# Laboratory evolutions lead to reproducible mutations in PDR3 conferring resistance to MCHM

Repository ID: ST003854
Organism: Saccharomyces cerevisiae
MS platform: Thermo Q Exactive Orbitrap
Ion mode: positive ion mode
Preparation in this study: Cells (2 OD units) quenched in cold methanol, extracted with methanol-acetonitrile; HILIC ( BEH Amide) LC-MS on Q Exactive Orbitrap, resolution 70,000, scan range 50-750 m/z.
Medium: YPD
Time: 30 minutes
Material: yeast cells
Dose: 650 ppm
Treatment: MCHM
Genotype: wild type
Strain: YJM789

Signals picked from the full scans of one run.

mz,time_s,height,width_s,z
477.231,17,2.5e5,8,-
253.116,17,1.6e5,5,-
497.236,17,1.4e5,10,-
201.124,17,1.4e5,4,-
521.257,17,1.4e5,5,-
183.113,18,2.7e5,5,-
242.100,18,2.4e5,5,-
569.382,18,1.9e5,6,-
283.127,18,1.7e5,9,-
415.194,18,1.7e5,6,-
336.117,18,1.5e5,3,-
367.173,18,1.2e5,25,-
343.173,18,7.8e4,8,-
540.535,18,7.1e4,4,-
173.129,19,1.4e6,5,-
229.119,19,1.2e6,8,-
84.045,19,6.9e5,5,-
174.014,19,5.3e5,6,-
211.108,19,5.2e5,6,-
195.111,19,3.6e5,4,-
159.113,19,2.4e5,4,-
385.184,19,2.0e5,7,-
201.033,19,1.8e5,6,-
261.091,19,1.8e5,9,-
499.252,19,1.4e5,8,-
215.103,19,1.3e5,6,-
355.173,19,1.2e5,7,-
216.982,19,1.2e5,6,-
401.179,19,1.2e5,5,-
202.108,19,1.1e5,8,-
317.134,19,1.0e5,3,-
134.081,19,1.0e5,26,-
401.215,19,8.9e4,4,-
309.131,19,8.8e4,3,-
144.066,20,1.3e6,6,-
437.194,20,9.3e5,6,1
239.100,20,6.9e5,6,-
525.304,20,5.6e5,12,1
205.962,20,4.5e5,4,-
579.387,20,3.9e5,23,1
